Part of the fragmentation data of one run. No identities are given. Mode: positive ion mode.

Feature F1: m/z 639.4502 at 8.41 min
m/z,rel. int. %
312.232,100
328.226,61
313.236,27
310.215,13
329.230,12
324.232,10
325.234,8
400.060,8
311.220,5
330.230,5

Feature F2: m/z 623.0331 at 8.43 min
m/z,rel. int. %
312.232,100
623.032,28
540.007,23
313.234,22
477.990,14
413.975,11
310.218,11
558.015,10
475.990,9
393.971,7
331.952,6
298.215,6
455.986,6
311.217,5
351.962,5

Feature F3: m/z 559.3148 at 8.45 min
m/z,rel. int. %
298.217,100
300.229,32
299.218,25
274.178,17
288.194,16
301.233,12
272.198,8
260.163,7
185.082,6
289.198,6
286.179,4

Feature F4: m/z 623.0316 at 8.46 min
m/z,rel. int. %
312.232,100
623.032,55
324.232,40
298.217,40
540.007,31
313.235,24
477.991,21
328.226,21
558.016,20
300.232,20
310.216,16
455.985,15
475.991,14
393.970,11
325.233,10
413.973,10
245.940,10
415.969,10

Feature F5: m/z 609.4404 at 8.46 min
m/z,rel. int. %
312.232,100
298.216,96
300.232,52
299.220,25
313.235,19
310.216,17
301.234,8
311.219,5
316.227,4

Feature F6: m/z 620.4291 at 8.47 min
m/z,rel. int. %
312.232,100
324.232,89
540.005,81
322.217,50
298.217,50
393.971,49
455.991,46
300.232,41
477.988,39
301.233,31
475.993,29
320.198,28
558.017,27
302.238,23
291.938,23
325.235,22
290.936,21
310.221,17

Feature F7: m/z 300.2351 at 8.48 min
m/z,rel. int. %
300.235,100
298.218,62
159.068,33
172.076,21
184.076,16
185.083,11
186.090,5
160.073,4
173.082,4

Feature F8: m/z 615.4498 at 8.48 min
m/z,rel. int. %
300.233,100
316.228,63
298.218,34
301.234,30
313.235,16
317.230,15
312.233,15
299.220,12
302.239,6
328.226,4

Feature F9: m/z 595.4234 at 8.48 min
m/z,rel. int. %
298.218,100
300.233,97
299.220,19
301.235,9

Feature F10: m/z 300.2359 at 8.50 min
m/z,rel. int. %
300.235,100
298.217,50
159.069,35
172.076,21
184.076,12
185.083,10
186.090,5
173.082,5
160.073,5

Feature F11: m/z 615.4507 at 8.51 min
m/z,rel. int. %
300.233,100
316.227,55
301.235,26
298.217,25
317.232,14
313.236,12
312.232,12
299.219,9
314.215,4

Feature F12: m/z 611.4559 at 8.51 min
m/z,rel. int. %
300.233,100
312.233,80
298.217,42
316.226,20
313.236,17
301.236,16
310.216,9
299.219,7

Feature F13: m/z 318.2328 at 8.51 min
m/z,rel. int. %
316.228,100
159.068,29
162.055,10
172.075,7
186.092,7
160.073,5

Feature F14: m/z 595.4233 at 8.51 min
m/z,rel. int. %
300.233,100
298.217,87
299.220,12
301.236,7

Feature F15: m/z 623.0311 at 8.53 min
m/z,rel. int. %
324.232,100
623.033,74
300.230,62
322.215,51
540.007,44
298.218,35
312.231,33
477.990,32
455.989,26
323.222,25
393.970,24
558.017,22
301.235,17
416.959,17
415.975,17
291.937,15
475.996,15
325.236,15

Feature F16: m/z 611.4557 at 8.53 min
m/z,rel. int. %
300.232,100
312.232,78
298.216,44
316.227,25
301.236,20
313.235,15
310.216,14
299.219,8
317.229,5
302.240,5

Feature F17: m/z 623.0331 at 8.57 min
m/z,rel. int. %
540.006,100
623.035,78
324.230,64
300.230,40
475.996,37
455.987,33
558.020,30
331.952,29
393.971,29
415.970,20
322.215,20
329.956,19
413.979,19
477.990,19
298.216,17
312.231,17
353.959,13
391.972,13

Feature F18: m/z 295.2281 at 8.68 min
m/z,rel. int. %
184.075,100
159.068,71
185.084,60
172.080,33
186.090,28
198.090,20
168.076,15
173.083,14

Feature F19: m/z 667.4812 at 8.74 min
m/z,rel. int. %
326.248,100
342.243,74
324.233,48
343.246,26
327.250,25
325.236,16
328.255,6
346.213,5
160.071,4

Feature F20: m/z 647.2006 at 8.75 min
m/z,rel. int. %
326.248,100
324.233,89
325.236,15
327.251,8

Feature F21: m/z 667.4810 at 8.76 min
m/z,rel. int. %
326.247,100
342.243,78
343.245,34
327.251,24
324.231,19
325.236,14
344.251,7

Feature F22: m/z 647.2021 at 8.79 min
m/z,rel. int. %
326.248,100
324.232,80
325.236,17
327.250,8

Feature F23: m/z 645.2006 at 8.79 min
m/z,rel. int. %
324.232,100
326.248,41
260.165,14
325.233,14
645.202,8
406.050,6
559.121,5
405.053,4

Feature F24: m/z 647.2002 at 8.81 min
m/z,rel. int. %
326.248,100
324.232,70
325.235,13
327.250,6
647.203,5
645.203,5

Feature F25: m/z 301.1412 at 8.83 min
m/z,rel. int. %
301.140,100
159.069,43
175.063,25
299.221,23
173.081,18
172.079,15
186.058,13

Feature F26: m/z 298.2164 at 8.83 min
m/z,rel. int. %
298.217,100
159.066,42
172.076,27
185.081,21
186.058,11
184.077,11
146.059,11
175.063,10

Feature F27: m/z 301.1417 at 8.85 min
m/z,rel. int. %
301.141,100
172.076,20
299.219,13
188.068,9
175.061,8
159.068,7
160.072,7
189.076,6

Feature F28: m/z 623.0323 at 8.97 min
m/z,rel. int. %
623.029,100
540.007,71
558.015,43
477.992,39
393.971,30
475.993,24
289.943,22
351.959,21
326.245,21
415.972,21
455.990,20
413.975,18
373.962,14
331.951,14
311.946,14
394.971,13
395.969,12
541.008,12

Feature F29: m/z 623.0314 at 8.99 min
m/z,rel. int. %
540.006,100
623.032,97
558.015,45
477.992,43
393.974,37
475.994,33
455.987,26
457.984,25
331.952,24
329.957,22
326.246,19
413.978,17
541.008,16
371.969,15
353.955,14
351.963,14
415.975,14
125.994,13

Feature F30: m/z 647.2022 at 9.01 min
m/z,rel. int. %
647.201,100
260.165,94
645.202,79
406.055,55
404.054,51
644.201,42
558.104,29
405.057,28
557.106,28
261.168,27
403.056,21
388.042,19
556.106,19
408.058,18
555.100,15
366.015,14
559.110,14
407.058,13

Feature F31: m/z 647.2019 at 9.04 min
m/z,rel. int. %
647.202,100
260.165,81
645.202,72
644.200,48
406.055,48
404.055,39
558.105,34
557.106,26
403.054,25
405.055,24
261.169,21
556.108,20
387.045,18
388.044,18
386.041,16
408.059,14
560.104,14
555.098,12

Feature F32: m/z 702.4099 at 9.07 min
m/z,rel. int. %
702.412,100
409.294,62
315.105,62
555.351,25
503.244,21
211.130,20
333.122,16
388.311,15
410.299,14
389.320,13
316.107,13
239.165,12
217.177,12
357.189,11
288.200,11
293.120,11
169.051,10

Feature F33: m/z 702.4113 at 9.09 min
m/z,rel. int. %
702.411,100
315.105,33
409.292,28
333.115,14
211.130,14
503.245,14
410.294,13
556.353,13
555.345,12
389.316,10
357.192,10
388.316,10
199.172,9
699.249,9
316.109,7
390.322,7
169.051,6
153.125,6

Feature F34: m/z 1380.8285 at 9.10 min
m/z,rel. int. %
701.406,100
702.407,48
696.451,26
387.310,23
388.314,22
697.453,18
171.136,17
217.178,16
275.115,16
199.168,13
703.409,13
293.122,12
698.457,11
704.413,10
257.100,8
370.301,8
276.115,7
680.423,7

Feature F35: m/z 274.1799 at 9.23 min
m/z,rel. int. %
274.180,100
175.062,22
272.201,22
272.160,7
159.068,5

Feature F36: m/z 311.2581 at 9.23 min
m/z,rel. int. %
175.063,100
311.259,67
188.069,51
174.052,45
189.080,37
147.068,24
186.056,22

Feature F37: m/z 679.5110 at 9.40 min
m/z,rel. int. %
351.250,100
350.246,26
352.251,25
348.236,6
381.257,5

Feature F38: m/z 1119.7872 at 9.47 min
m/z,rel. int. %
403.244,100
233.113,76
761.514,70
762.517,30
404.246,22
234.116,11
763.520,10

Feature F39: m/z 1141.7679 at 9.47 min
m/z,rel. int. %
783.495,100
784.499,42
403.242,32
233.114,22
613.364,16
785.504,13
404.244,13
614.367,10
779.500,7
443.238,6
615.351,6
778.506,5

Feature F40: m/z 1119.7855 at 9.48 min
m/z,rel. int. %
403.244,100
233.113,96
761.513,78
762.519,39
404.247,28
234.116,12
763.518,10
405.247,4

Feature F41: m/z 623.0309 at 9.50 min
m/z,rel. int. %
623.029,100
540.007,89
558.014,51
475.993,38
413.978,38
393.968,37
477.990,36
455.987,31
415.972,31
289.942,29
331.953,24
457.984,20
351.960,18
411.981,18
269.939,18
333.949,17
311.946,16
541.006,16

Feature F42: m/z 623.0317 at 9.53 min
m/z,rel. int. %
623.032,100
540.005,86
455.991,33
558.016,29
393.971,28
477.988,26
475.991,26
415.971,22
413.974,20
331.950,19
457.980,17
332.934,15
289.943,14
274.930,14
245.940,14
541.006,13
336.949,13
353.955,13

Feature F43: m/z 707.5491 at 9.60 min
m/z,rel. int. %
354.279,100
355.282,22
381.263,13
352.258,5

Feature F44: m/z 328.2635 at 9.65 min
m/z,rel. int. %
328.264,100
159.067,11
326.248,11
326.304,9
184.072,6
326.376,6
172.076,5
185.079,4
160.076,3

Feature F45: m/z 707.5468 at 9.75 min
m/z,rel. int. %
365.267,100
354.279,54
366.271,17
355.279,12
356.284,4

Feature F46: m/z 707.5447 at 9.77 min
m/z,rel. int. %
365.267,100
354.278,42
366.270,20
355.284,8
367.272,5

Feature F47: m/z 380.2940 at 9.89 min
m/z,rel. int. %
380.295,100
172.076,30
159.070,9
173.085,7
186.094,7
378.331,6
160.074,5
228.140,4

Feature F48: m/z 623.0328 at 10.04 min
m/z,rel. int. %
623.030,100
540.008,71
477.989,41
558.018,40
475.993,38
331.956,27
393.969,26
455.987,19
351.960,18
289.944,17
413.977,16
290.928,16
269.938,15
457.986,13
415.972,12
541.014,11
267.937,11
287.948,11

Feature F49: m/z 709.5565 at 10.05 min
m/z,rel. int. %
379.282,100
353.266,64
380.285,20
354.267,18
378.334,6

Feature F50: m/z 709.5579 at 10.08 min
m/z,rel. int. %
379.281,100
353.266,90
380.285,26
354.270,21

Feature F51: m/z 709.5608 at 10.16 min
m/z,rel. int. %
379.281,100
353.267,53
380.285,22
354.270,16
381.293,7
706.283,4

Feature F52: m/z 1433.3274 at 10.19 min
m/z,rel. int. %
649.294,100
650.296,28
651.299,13
671.276,13
1422.332,12
1421.832,8
261.119,8
833.417,8
1244.714,8
762.375,7
424.183,7
1245.744,7
763.385,7
975.548,6
1173.684,6
855.387,6
379.283,6
292.133,6

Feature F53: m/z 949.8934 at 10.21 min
m/z,rel. int. %
649.294,100
948.223,63
947.887,52
650.298,30
261.121,26
623.373,26
679.412,26
587.354,25
622.865,22
389.181,21
764.966,19
764.461,19
632.269,17
762.375,17
292.127,14
537.819,14
226.117,13
736.453,12

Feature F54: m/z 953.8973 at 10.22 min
m/z,rel. int. %
649.293,100
948.556,74
948.224,72
947.889,47
948.893,44
650.293,37
679.409,35
679.908,27
762.378,27
587.352,23
424.181,22
764.458,21
261.118,20
587.854,20
622.866,20
821.513,20
517.236,20
623.373,20

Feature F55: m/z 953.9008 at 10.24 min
m/z,rel. int. %
649.293,100
948.224,71
948.556,64
948.891,53
947.892,49
650.297,45
622.873,40
261.120,31
587.351,26
679.409,26
517.242,24
623.375,23
679.914,23
762.375,23
389.180,22
949.228,21
765.464,20
623.874,19

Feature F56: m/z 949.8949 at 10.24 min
m/z,rel. int. %
649.295,100
948.223,46
947.891,41
650.295,38
622.871,29
517.242,24
587.350,23
623.371,21
762.374,21
261.118,21
226.118,20
679.914,20
679.411,17
389.182,17
424.184,14
736.455,14
764.468,14
292.128,12

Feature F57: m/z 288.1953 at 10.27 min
m/z,rel. int. %
288.196,100
286.180,37
175.063,30
186.055,13
176.067,9
188.073,9
189.075,7
146.061,5
187.057,4
202.084,3

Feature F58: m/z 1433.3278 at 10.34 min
m/z,rel. int. %
649.293,100
650.294,50
671.277,16
517.237,13
1421.844,11
389.183,9
424.184,9
833.412,8
651.298,8
862.464,8
763.384,8
946.490,7
672.279,7
1074.627,7
762.373,6
1422.344,6
1423.338,6
1422.832,6

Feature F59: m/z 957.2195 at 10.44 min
m/z,rel. int. %
649.293,100
948.223,87
948.560,70
948.891,61
947.889,48
650.297,44
679.409,38
622.870,36
389.182,33
949.221,32
764.965,31
424.182,30
587.351,29
261.119,28
955.551,28
517.241,27
762.376,26
764.458,25

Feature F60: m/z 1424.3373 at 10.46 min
m/z,rel. int. %
649.295,100
650.294,39
1421.816,11
762.373,10
1075.647,10
518.240,9
632.266,9
833.417,9
731.452,8
424.180,8
1421.317,8
834.418,8
517.239,7
1422.321,7
651.301,6
1244.719,6
1202.631,6
1357.811,5

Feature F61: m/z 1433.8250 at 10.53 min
m/z,rel. int. %
649.295,100
650.297,34
671.275,16
833.411,14
424.180,12
762.372,12
1433.814,9
862.475,8
1421.829,8
672.285,8
1357.818,8
834.413,8
1422.345,8
517.243,7
652.298,7
651.302,6
763.381,6
1421.339,6

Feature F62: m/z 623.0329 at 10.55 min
m/z,rel. int. %
623.027,100
540.006,96
558.016,57
477.987,48
331.952,38
415.969,36
475.992,33
455.988,32
393.970,27
247.937,23
289.944,20
287.944,19
413.981,19
621.314,18
291.939,18
125.990,17
281.054,16
352.944,16

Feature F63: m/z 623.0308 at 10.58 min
m/z,rel. int. %
623.032,100
540.005,79
477.985,52
475.989,30
558.017,28
393.969,28
331.952,22
391.973,18
289.946,18
455.985,15
281.051,15
353.962,13
415.972,13
351.960,13
621.311,12
413.973,11
125.992,10
349.965,10

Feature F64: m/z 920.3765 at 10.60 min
m/z,rel. int. %
920.378,100
677.959,82

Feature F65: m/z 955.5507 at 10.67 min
m/z,rel. int. %
649.294,100
947.886,62
948.223,59
948.558,45
622.870,42
948.895,37
650.295,30
623.370,26
517.242,26
537.817,24
587.349,22
226.120,22
679.910,21
261.119,20
632.268,18
424.182,18
587.853,18
623.868,18

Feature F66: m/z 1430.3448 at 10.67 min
m/z,rel. int. %
649.294,100
650.295,35
1422.325,15
833.413,13
424.183,12
671.277,12
1421.832,11
762.384,10
651.300,9
763.378,9
517.243,8
1421.333,7
1173.699,7
1422.838,7
652.286,6
1244.736,5
518.242,5
1423.335,5

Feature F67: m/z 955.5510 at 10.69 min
m/z,rel. int. %
649.294,100
948.220,54
948.558,43
948.890,37
622.869,36
947.888,32
650.296,25
517.242,24
949.222,24
623.372,23
762.374,23
226.118,22
389.184,22
261.119,21
764.464,20
587.853,20
587.351,18
679.411,18

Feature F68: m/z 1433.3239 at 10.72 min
m/z,rel. int. %
649.293,100
650.299,35
762.379,17
671.274,13
424.182,11
1421.834,11
834.416,9
389.181,8
763.393,8
1422.327,8
833.412,8
651.300,7
632.272,7
1357.824,6
518.243,6
975.554,6
1421.328,5
489.251,5

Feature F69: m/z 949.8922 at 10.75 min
m/z,rel. int. %
649.294,100
948.223,42
650.297,30
762.376,27
947.888,25
622.870,25
679.410,23
587.350,21
226.118,20
517.238,19
261.119,18
679.912,17
389.182,17
537.817,15
587.858,13
735.951,12
878.053,12
862.469,11

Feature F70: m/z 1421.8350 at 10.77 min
m/z,rel. int. %
649.295,100
650.295,34
762.380,13
833.419,11
517.241,9
261.121,8
651.300,8
975.565,8
389.181,5
632.284,5
763.386,5
424.185,5
1017.520,5
834.418,4
724.471,4
1173.699,4
292.122,4
1074.615,4

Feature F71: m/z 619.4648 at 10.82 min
m/z,rel. int. %
540.005,100
619.464,87
558.015,73
477.990,72
393.972,55
351.960,53
415.972,52
475.994,50
331.957,33
413.977,31
457.977,28
290.927,26
455.988,26
287.941,22
329.962,21
478.987,21
373.970,19
274.934,18

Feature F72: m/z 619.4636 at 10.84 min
m/z,rel. int. %
540.008,100
477.990,52
393.971,50
558.016,40
455.987,39
475.994,34
413.976,28
290.931,25
619.462,24
457.980,24
331.952,23
291.940,20
274.932,15
352.945,14
186.961,14
289.942,14
415.972,14
268.985,13

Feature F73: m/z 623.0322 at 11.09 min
m/z,rel. int. %
623.034,100
540.006,77
475.992,41
331.955,31
393.970,30
477.987,27
415.974,26
558.018,25
455.988,22
351.964,16
413.978,14
391.976,12
274.931,12
292.921,12
289.941,11
269.941,11
267.939,11
352.949,11

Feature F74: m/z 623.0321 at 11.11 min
m/z,rel. int. %
623.033,100
540.006,89
477.988,49
558.014,43
475.992,27
393.972,25
413.978,25
331.953,23
455.987,23
351.958,19
415.968,18
395.972,16
541.011,13
290.927,13
289.944,12
353.961,11
269.936,11
352.944,11

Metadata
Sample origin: Pseudomonas aeruginosa
Acquired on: maXis 4G
Material: microbial isolate extract
Dataset: Subset of metabolome from diseased human lung for protocol example
